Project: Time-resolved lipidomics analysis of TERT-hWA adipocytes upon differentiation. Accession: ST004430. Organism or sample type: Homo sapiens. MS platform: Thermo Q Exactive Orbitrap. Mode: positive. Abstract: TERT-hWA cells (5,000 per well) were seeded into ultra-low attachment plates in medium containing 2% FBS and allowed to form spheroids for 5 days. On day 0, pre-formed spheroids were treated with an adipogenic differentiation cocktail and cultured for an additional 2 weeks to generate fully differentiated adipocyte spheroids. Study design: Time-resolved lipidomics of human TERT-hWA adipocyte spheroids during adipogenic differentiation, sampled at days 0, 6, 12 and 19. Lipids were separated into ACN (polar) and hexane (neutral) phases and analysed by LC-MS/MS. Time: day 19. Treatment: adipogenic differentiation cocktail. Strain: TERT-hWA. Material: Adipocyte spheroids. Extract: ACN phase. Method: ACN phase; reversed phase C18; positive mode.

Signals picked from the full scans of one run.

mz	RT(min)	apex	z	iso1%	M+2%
307.304	28.02	4.4e4	-	-	-
251.164	28.06	1.1e5	-	-	-
377.269	28.06	7.3e4	-	-	-
364.257	28.06	4.7e4	-	-	-
551.515	28.06	4.6e4	-	-	-
553.199	28.11	8.8e4	-	-	-
392.229	28.11	6.9e4	-	-	-
286.274	28.11	5.2e4	-	-	-
284.332	28.11	5.1e4	-	-	-
344.228	28.15	1.2e5	-	-	-
313.274	28.15	1.1e5	-	-	-
334.837	28.15	6.1e4	-	-	-
344.035	28.15	5.2e4	-	-	-
546.344	28.20	1.4e5	-	-	-
320.244	28.20	8.9e4	-	-	-
321.241	28.20	8.0e4	-	-	-
279.144	28.20	4.9e4	-	-	-
290.278	28.20	4.8e4	-	-	-
262.165	28.24	1.3e5	-	-	-
469.394	28.24	1.0e5	-	-	-
347.890	28.24	8.0e4	-	-	-
349.237	28.24	6.9e4	-	-	-
468.873	28.24	4.4e4	-	-	-
281.165	28.29	1.3e5	-	-	-
422.290	28.29	9.2e4	-	-	-
260.186	28.33	1.5e5	-	-	-
409.373	28.33	8.9e4	-	-	-
253.142	28.37	1.3e5	-	-	-
400.298	28.37	7.7e4	-	-	-
267.232	28.37	7.2e4	-	-	-
322.869	28.37	6.6e4	-	-	-
305.246	28.37	6.1e4	-	-	-
261.131	28.37	5.6e4	-	-	-
325.293	28.37	4.9e4	-	-	-
319.225	28.42	1.8e5	-	-	-
562.367	28.42	1.8e5	-	-	-
764.575	28.42	1.6e5	1	63	-
324.275	28.42	1.4e5	-	-	-
255.196	28.42	1.2e5	-	-	-
585.450	28.42	7.7e4	-	-	-
